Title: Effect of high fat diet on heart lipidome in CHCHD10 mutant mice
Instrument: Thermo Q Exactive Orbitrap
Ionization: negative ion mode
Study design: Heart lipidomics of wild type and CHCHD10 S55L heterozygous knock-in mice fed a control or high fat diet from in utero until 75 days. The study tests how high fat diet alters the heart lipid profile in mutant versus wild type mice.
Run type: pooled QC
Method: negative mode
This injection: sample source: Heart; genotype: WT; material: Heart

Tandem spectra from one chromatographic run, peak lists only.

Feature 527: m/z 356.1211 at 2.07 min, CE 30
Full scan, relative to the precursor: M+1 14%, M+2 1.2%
89.024 100

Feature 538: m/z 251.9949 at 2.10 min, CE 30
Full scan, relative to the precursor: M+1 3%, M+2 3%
124.007 100
89.024 5

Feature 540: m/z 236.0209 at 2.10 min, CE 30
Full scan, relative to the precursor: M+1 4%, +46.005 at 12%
124.007 100

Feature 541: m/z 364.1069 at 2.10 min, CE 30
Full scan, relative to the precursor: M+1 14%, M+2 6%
364.106 20
229.052 100
157.031 9
134.047 15
124.007 14
96.970 25
78.959 7
71.014 5

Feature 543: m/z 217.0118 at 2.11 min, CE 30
89.024 100

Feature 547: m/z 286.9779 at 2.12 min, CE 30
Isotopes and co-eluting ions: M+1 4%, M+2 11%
124.007 100
112.986 6
79.957 4

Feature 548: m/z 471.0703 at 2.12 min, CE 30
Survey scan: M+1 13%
347.040 7
346.056 100
211.001 9
150.980 7
134.047 4
124.007 27
96.969 33
78.959 74

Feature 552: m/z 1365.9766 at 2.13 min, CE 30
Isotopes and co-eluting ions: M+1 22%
808.282 100
770.002 95
220.104 95
161.030 80
161.017 77
129.976 66
124.007 71
81.109 62
54.069 67

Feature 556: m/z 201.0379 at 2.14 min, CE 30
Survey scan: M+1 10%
115.021 4
89.024 100

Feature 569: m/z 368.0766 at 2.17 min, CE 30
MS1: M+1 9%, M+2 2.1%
124.007 100

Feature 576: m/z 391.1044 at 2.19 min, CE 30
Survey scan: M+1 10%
124.007 100
112.986 13
79.957 6
68.996 5

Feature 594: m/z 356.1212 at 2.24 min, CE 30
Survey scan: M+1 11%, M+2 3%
89.024 100

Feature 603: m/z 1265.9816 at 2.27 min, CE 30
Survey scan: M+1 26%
731.562 97
219.162 76
135.857 82
124.007 100

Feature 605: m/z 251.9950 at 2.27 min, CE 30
124.007 100
89.024 7
79.957 5

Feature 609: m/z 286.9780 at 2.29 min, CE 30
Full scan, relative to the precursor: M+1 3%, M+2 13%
124.007 100

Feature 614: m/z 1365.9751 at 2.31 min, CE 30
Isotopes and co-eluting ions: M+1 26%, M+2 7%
841.054 100
810.046 93
779.763 82
538.315 85
249.135 85
170.939 91
163.901 80
76.946 74

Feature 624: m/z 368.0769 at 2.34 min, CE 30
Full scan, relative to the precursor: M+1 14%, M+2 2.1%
124.007 100
79.957 5

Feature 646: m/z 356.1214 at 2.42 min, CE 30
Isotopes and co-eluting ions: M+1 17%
89.024 100

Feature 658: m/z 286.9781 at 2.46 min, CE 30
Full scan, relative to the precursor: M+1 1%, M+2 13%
124.007 100

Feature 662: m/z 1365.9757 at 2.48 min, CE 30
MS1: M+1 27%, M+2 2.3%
887.537 99
399.437 93
391.737 93
376.104 90
329.370 100
58.900 75

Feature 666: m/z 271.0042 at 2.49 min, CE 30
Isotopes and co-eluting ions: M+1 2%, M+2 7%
124.007 100

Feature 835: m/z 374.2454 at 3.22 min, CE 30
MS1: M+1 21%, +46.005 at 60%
374.245 100
334.018 1
119.958 1
104.856 1
95.132 1
78.959 1
51.959 1

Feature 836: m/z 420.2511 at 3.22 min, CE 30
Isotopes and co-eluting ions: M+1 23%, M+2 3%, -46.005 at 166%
374.245 100

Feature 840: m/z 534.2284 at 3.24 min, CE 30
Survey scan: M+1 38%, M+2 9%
158.975 35
115.921 100
100.934 6

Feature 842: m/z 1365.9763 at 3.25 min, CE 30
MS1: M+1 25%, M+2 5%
548.055 100
485.799 91
71.976 85
61.970 76

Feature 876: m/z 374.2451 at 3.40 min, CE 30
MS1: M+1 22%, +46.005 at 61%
374.245 100
329.048 1

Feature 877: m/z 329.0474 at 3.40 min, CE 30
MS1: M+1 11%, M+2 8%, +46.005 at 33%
329.045 42
309.041 44
231.013 100
211.007 53
175.021 40
155.014 88
152.984 42
105.017 25
96.993 83
94.997 22

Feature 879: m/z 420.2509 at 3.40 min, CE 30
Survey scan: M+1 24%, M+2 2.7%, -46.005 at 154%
374.245 100

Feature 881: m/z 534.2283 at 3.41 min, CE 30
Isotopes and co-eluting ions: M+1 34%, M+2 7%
158.975 33
115.921 100
100.934 6

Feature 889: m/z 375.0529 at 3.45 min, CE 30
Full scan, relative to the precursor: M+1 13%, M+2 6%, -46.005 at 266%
329.047 100
309.040 35
231.012 43
211.006 17
175.021 23
155.014 38
152.984 10
133.013 9
105.017 13
96.993 34

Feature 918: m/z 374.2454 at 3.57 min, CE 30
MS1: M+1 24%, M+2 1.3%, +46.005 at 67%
374.245 100
329.046 5
327.414 3
304.831 3
156.499 2
153.691 3
108.228 2
97.771 3
91.485 2
80.737 3

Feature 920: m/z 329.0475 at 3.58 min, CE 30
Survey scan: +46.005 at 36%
329.046 34
309.040 71
231.012 100
211.006 35
175.021 23
162.806 18
155.015 77
152.984 18
96.992 95
95.910 18

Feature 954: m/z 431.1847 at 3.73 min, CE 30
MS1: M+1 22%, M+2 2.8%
355.167 100
311.103 47
142.912 45
94.133 51
72.893 43

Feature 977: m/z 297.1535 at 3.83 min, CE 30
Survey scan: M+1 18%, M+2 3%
297.153 100
259.933 1
183.011 10
90.041 1

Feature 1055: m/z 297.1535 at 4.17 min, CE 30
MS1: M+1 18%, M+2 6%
297.153 100
254.158 1
191.139 1
183.012 7
157.134 1

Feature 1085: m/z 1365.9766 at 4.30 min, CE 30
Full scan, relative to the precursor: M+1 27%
1341.387 79
1061.510 100
911.896 79
663.028 85
626.384 86
603.171 74
178.783 80
129.882 65
102.978 73
65.992 60

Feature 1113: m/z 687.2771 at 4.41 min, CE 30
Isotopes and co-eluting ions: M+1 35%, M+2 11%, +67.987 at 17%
619.288 100
340.655 8
315.049 13
303.232 51
259.243 9
241.012 38
223.001 13
202.173 8
152.996 97
78.959 12

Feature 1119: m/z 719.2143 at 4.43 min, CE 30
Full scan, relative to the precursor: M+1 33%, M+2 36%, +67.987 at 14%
570.156 63
326.921 75
312.939 100
158.174 65
78.959 94

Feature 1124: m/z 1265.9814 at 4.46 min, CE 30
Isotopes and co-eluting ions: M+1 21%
1048.344 98
436.144 96
307.898 96
137.160 100
83.109 71
68.926 71
54.901 71

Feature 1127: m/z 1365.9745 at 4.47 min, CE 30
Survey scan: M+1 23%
1069.311 95
1042.360 100
567.431 86
551.551 93
374.018 90
372.669 82

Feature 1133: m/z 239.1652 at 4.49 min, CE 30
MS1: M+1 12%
239.166 23
59.013 100

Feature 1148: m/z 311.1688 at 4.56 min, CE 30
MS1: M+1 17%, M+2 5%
311.169 100
183.012 9

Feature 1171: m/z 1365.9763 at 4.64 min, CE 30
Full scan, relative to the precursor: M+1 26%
1112.304 95
1030.858 100
619.300 83
334.877 78
76.945 73
57.039 73

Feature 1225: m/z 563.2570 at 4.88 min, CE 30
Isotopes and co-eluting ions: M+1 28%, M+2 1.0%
563.254 19
503.297 5
357.089 79
278.220 7
277.217 4
96.969 29
78.959 100

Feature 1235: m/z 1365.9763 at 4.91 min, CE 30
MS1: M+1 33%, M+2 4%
845.908 79
829.238 100
609.781 83
555.884 76
523.115 74
470.798 79
350.681 75
346.055 75
329.673 74
249.088 77

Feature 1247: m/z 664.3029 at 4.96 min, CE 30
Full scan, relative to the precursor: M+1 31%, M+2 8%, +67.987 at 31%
96.970 100
96.960 15
78.959 26

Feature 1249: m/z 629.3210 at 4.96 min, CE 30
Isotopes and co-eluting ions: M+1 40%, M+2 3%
61.988 100

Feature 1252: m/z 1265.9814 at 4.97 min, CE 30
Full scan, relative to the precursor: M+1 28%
985.657 92
932.510 80
644.354 100
570.072 99
527.983 92
363.435 90
349.722 85
316.166 87
175.131 76
162.845 69

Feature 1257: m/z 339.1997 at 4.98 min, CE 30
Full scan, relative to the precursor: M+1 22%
339.200 100
195.847 2
183.013 5
146.993 2
129.898 2
116.154 2

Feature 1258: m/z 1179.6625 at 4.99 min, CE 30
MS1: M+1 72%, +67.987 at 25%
1154.701 13
799.071 13
768.427 12
629.755 11
552.310 97
387.119 12
327.269 15
327.235 100
283.241 23
148.065 12

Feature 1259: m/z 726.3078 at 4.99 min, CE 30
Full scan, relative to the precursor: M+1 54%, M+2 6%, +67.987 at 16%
158.976 43
130.984 6
115.921 100

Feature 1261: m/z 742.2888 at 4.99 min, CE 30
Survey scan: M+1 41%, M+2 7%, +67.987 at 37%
174.956 100
146.961 54

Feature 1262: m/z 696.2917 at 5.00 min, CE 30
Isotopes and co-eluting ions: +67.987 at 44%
664.249 23
638.564 22
552.303 38
526.326 20
429.700 20
327.235 28
260.073 19
249.943 20
128.960 100
103.046 21

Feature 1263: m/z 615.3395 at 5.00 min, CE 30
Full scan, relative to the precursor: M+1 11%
555.317 100
554.313 20
448.141 14
330.243 29
329.240 64
328.237 80
327.232 48
285.251 19
283.245 17
135.034 14

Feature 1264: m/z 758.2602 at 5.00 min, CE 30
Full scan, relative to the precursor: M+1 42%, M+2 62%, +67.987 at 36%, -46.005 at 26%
362.388 7
347.919 6
190.928 16
146.939 100
102.949 51
91.898 6
78.959 24

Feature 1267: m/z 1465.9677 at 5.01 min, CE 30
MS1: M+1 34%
1264.276 94
1225.924 100
661.960 88
482.192 96
397.658 83
325.211 74
316.354 79
154.057 69

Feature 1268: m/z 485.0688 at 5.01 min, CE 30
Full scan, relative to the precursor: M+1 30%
387.034 100
367.027 33
327.016 28
307.011 62
248.989 75
241.000 19
230.977 25
222.257 19
219.944 16
138.983 15

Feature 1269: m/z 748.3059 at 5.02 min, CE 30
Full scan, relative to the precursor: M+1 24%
671.510 5
521.765 6
454.768 7
389.958 6
180.974 6
163.986 5
112.986 100
96.969 24
90.048 5
71.964 5

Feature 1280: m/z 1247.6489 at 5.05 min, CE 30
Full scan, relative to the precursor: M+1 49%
674.219 18
648.581 16
632.429 14
350.828 15
337.988 13
125.146 13
117.915 11
112.986 100
100.044 11

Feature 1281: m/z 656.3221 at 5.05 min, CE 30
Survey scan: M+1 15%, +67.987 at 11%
656.332 15
332.776 14
327.233 30
99.013 13
89.024 100

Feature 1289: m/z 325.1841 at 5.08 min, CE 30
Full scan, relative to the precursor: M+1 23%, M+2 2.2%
325.184 100
183.012 9

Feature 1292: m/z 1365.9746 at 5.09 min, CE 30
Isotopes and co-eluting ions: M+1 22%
464.672 100
442.103 93
370.665 90
225.971 85
124.025 86
59.970 67

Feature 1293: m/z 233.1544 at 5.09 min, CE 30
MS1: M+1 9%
233.155 100
181.912 2
175.859 2
115.920 2
103.961 2
99.926 2
96.970 2
83.050 2
72.993 3
71.014 2

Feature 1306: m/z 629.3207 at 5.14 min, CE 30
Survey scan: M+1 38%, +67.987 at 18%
564.384 5
141.261 4
91.808 4
61.988 100

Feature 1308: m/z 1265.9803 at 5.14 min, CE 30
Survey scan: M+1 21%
1210.017 94
1184.115 80
1070.375 100
731.399 89
327.716 78
282.723 73
192.145 80
80.011 66
57.064 60

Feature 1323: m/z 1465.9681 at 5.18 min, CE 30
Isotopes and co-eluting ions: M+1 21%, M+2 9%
1131.202 79
662.369 91
499.416 86
470.370 100
109.085 67
53.961 60

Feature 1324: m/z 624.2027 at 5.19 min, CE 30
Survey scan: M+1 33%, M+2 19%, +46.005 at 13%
196.895 51
184.820 12
179.892 44
152.996 77
132.951 10
104.885 10
102.887 13
78.959 100

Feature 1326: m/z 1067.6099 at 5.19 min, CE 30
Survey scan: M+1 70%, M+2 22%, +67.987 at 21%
565.862 14
543.492 11
524.281 77
453.096 13
327.233 100
283.243 53
111.845 10

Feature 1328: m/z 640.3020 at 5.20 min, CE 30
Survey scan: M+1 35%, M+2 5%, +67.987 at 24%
96.969 100
96.960 15
78.959 24

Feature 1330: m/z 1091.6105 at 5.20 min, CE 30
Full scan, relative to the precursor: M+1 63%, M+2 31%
524.277 26
402.275 11
327.233 100
299.226 11
283.243 49
100.902 11

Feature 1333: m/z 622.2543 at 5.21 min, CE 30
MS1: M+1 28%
524.277 55
327.233 100
283.244 34
263.934 7
229.197 6
214.047 7
178.024 5
152.996 22
96.960 36
78.959 13

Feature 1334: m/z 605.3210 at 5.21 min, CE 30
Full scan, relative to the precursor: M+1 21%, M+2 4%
61.988 100

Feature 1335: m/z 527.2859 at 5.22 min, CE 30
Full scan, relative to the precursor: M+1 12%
330.243 100
329.240 42
328.236 94
286.255 29
284.247 46
214.050 24
213.141 24
177.140 24
134.941 22
129.827 23

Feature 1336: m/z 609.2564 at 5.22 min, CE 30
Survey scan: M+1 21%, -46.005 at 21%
609.251 26
524.275 27
465.163 14
336.936 12
327.233 100
283.243 49
227.877 13
214.048 17
183.941 11
61.988 85

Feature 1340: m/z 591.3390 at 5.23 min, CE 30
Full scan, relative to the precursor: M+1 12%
531.315 43
530.316 15
357.091 13
327.235 42
306.242 66
305.240 65
304.236 100
303.234 43
283.243 15
78.959 19

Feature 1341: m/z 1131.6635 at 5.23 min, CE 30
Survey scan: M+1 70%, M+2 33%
806.624 8
528.309 49
428.099 6
388.728 6
351.855 6
303.233 100
235.923 6
222.042 5
161.109 6

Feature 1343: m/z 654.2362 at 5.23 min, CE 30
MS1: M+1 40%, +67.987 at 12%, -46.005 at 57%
608.229 100
547.033 15
447.160 13
298.000 20
292.949 13
196.038 54
164.927 52
158.144 14
112.095 12
78.959 78

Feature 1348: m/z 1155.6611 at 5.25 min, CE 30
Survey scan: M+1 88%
1072.932 21
1031.136 23
605.990 21
604.976 21
552.311 36
528.312 57
440.060 21
316.362 22
303.232 100
275.734 20

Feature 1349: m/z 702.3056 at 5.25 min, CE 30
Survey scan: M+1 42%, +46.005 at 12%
158.976 34
130.984 4
115.921 100

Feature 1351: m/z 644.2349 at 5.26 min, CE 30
327.232 100
283.243 36
194.105 23
167.844 21
105.016 19
96.960 29
78.959 34
64.919 19
62.942 22

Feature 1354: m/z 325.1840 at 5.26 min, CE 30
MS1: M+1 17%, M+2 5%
325.184 100
183.012 9

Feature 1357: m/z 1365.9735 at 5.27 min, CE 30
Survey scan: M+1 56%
737.103 95
443.845 83
315.740 75
247.027 76
242.190 77
236.061 72
188.190 100

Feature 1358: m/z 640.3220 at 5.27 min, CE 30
327.231 4
96.970 100
96.960 13
78.959 22

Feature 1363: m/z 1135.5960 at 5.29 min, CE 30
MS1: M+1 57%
831.029 31
731.041 24
685.714 35
524.281 100
506.356 27
327.233 41
63.887 21

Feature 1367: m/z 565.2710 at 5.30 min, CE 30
565.271 7
505.312 19
504.310 9
357.089 20
280.236 91
279.233 100
96.970 7
78.959 28

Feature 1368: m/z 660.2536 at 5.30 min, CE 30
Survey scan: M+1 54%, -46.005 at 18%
579.115 15
524.278 25
452.113 16
327.233 84
283.242 19
266.080 11
141.166 10
116.929 100
64.882 9
55.927 9

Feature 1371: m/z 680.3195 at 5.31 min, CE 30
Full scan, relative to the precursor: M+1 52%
618.370 10
283.840 9
182.161 9
133.014 17
121.872 9
112.986 100
59.980 7
51.062 6

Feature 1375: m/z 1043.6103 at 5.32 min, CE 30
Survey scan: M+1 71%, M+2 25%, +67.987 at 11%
524.279 80
327.233 100
283.243 84
96.101 11
94.089 14
54.000 11

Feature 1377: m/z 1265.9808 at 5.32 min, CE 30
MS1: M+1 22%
1013.713 86
557.586 68
450.310 86
352.221 100
203.060 73
164.179 68
163.115 70
104.906 70
66.073 68

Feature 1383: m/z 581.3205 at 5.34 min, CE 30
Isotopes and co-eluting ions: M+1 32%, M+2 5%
61.988 100

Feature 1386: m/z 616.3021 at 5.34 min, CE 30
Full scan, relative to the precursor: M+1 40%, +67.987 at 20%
96.970 100
78.959 25

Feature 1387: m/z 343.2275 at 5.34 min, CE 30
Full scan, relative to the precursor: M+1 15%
193.147 58
167.088 55
155.010 57
87.051 49
59.013 100

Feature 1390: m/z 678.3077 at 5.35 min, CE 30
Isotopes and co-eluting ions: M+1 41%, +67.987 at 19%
158.976 49
115.921 100

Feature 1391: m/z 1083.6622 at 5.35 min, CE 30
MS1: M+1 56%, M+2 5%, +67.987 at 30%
504.309 33
279.233 100

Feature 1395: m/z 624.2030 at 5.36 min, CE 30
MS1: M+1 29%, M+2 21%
486.406 13
297.833 12
206.173 11
202.254 11
196.895 52
179.891 20
152.996 77
104.954 13
102.957 13
78.959 100

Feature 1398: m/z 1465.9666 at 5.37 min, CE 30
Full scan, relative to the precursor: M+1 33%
524.224 93
483.467 96
363.036 100
150.115 86
56.077 60

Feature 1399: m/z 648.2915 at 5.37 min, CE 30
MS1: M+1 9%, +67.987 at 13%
504.306 15
340.334 12
330.258 12
279.233 100
128.960 33
76.964 12

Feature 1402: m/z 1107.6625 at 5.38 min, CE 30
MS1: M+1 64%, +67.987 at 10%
917.249 25
710.310 18
537.874 19
528.311 28
440.530 19
365.779 21
303.234 69
279.233 100
176.948 17
102.119 19

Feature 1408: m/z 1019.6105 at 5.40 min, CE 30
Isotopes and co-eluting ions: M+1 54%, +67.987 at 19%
539.133 6
523.455 6
500.280 43
303.233 100
225.199 6
121.905 5
89.060 5
58.995 4

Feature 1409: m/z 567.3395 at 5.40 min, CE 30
507.320 11
305.082 9
303.233 31
282.243 40
281.239 59
280.237 100
279.233 39
167.169 8
96.121 6
78.959 10

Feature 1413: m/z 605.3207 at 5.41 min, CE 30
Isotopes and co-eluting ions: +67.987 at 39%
569.784 9
417.251 8
330.252 13
228.022 8
167.997 9
61.988 100

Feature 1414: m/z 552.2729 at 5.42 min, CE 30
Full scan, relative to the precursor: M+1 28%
552.269 15
444.210 9
327.233 100
283.242 64
242.044 39
196.037 12
140.012 65
103.924 9
78.959 42
59.014 18

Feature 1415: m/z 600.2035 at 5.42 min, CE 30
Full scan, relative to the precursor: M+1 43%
600.203 27
313.803 18
303.233 29
235.919 23
196.895 78
179.892 29
152.996 89
141.960 18
115.921 24
78.959 100

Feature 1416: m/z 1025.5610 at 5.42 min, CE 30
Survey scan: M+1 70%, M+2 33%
640.242 11
524.275 37
500.281 14
327.233 23
303.232 100
214.049 10
84.038 10
55.001 9

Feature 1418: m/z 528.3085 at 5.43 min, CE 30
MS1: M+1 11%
528.315 20
303.234 100
247.052 11
66.448 8
55.233 9

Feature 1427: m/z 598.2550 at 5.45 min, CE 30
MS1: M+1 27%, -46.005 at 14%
594.908 6
500.279 30
303.233 100
268.085 5
259.243 5
214.047 5
194.903 4
152.996 10
96.960 17
78.959 7

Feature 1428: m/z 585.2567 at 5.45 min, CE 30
585.257 9
500.276 26
471.732 7
388.212 9
378.920 7
304.238 7
303.232 100
222.126 6
214.049 8
61.988 52

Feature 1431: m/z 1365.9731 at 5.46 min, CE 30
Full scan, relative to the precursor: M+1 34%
1177.953 80
1117.157 88
1076.806 80
572.445 91
359.125 76
324.833 73
306.811 100
258.823 76
57.025 56
51.971 56

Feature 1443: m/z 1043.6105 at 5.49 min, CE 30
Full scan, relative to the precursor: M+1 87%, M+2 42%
939.106 13
830.653 14
644.649 12
524.273 17
500.276 17
356.970 12
328.895 12
303.232 100
239.137 13
202.028 12

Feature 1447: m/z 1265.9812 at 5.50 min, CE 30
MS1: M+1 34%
573.661 84
487.576 98
466.504 100
435.276 87
330.242 83
217.130 72
144.014 94
139.934 73
86.093 88
73.098 74

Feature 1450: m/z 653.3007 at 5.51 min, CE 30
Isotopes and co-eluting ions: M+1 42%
653.302 100
462.815 5
447.134 16
395.877 5
313.224 5
303.232 7
285.126 18
146.089 5
78.959 66
61.988 6

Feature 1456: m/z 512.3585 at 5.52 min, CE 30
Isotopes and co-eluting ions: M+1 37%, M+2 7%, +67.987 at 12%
383.295 4
323.259 100
59.014 49

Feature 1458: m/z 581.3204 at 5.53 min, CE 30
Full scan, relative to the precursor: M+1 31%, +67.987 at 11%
91.806 4
61.988 100

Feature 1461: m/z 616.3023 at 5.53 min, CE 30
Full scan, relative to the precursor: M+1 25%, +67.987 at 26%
331.256 6
330.250 6
96.970 100
96.960 17
78.959 26

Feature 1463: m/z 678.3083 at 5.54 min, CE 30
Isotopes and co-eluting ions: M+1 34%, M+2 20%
158.976 49
115.921 100

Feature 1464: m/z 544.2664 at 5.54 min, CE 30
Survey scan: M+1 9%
476.279 15
279.233 100
61.988 18

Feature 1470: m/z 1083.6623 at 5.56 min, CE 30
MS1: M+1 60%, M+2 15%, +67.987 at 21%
564.333 5
504.310 55
279.233 100
224.070 11

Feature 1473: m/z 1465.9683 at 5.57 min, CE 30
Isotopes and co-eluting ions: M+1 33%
692.053 88
643.228 100
488.316 90
463.737 96
328.944 92
174.093 81
112.940 77
86.958 77
